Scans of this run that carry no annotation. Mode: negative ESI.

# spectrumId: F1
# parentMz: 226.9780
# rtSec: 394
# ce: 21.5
m/z,intensità
68.994,0.08
70.079,0.18
70.084,0.53
112.984,1.00
197.855,0.07

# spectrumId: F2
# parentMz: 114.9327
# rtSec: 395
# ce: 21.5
m/z,intensità
68.994,0.09
97.930,0.10
99.924,0.82
114.933,1.00

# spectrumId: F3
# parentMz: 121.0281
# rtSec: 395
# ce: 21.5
m/z,intensità
71.068,0.08
71.073,0.13
71.076,0.05
74.006,0.03
100.924,0.04
104.031,0.03
121.028,1.00

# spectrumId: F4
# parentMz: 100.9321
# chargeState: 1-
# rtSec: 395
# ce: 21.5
m/z,intensità
69.015,0.07
69.019,0.03
83.929,0.01
100.932,1.00

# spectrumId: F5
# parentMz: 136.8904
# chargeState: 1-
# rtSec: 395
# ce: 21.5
m/z,intensità
93.033,0.09
93.045,0.06
136.891,1.00

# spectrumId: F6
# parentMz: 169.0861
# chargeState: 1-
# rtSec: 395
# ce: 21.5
m/z,intensità
63.940,0.07
71.064,0.08
71.071,0.27
71.075,0.15
125.096,1.00
169.086,0.41

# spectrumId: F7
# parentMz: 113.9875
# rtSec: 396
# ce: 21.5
m/z,intensità
68.994,1.00
69.998,0.65
70.049,0.42
70.054,0.10
94.918,0.05
97.930,0.53
112.084,0.06
113.988,0.24

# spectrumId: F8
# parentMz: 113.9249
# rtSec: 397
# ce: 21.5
m/z,intensità
68.994,0.20
69.998,0.15
97.930,0.13
109.952,0.01
113.925,1.00

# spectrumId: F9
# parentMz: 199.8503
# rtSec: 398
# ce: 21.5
m/z,intensità
71.064,0.01
71.068,0.01
99.924,0.05
199.850,1.00

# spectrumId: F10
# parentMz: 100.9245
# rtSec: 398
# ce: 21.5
m/z,intensità
83.929,0.01
100.925,1.00

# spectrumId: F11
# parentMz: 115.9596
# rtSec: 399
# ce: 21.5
m/z,intensità
71.072,0.11
99.924,1.00
115.962,0.06

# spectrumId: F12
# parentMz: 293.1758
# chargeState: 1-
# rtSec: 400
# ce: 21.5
m/z,intensità
71.012,0.13
71.070,0.31
71.074,0.21
71.078,0.08
200.858,0.45
221.154,0.61
236.105,1.00
293.179,0.57

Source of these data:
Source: Solanum lycopersicum
Mass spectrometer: Thermo Q Exactive Plus Orbitrap
Study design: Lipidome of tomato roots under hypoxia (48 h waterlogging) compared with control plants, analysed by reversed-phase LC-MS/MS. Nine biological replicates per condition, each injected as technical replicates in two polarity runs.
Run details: treatment: control (no waterlogging); method: C30 reversed phase, negative mode; extract: isopropanol/chloroform/methanol lipid extraction; material: roots; strain: Moneymaker
Project: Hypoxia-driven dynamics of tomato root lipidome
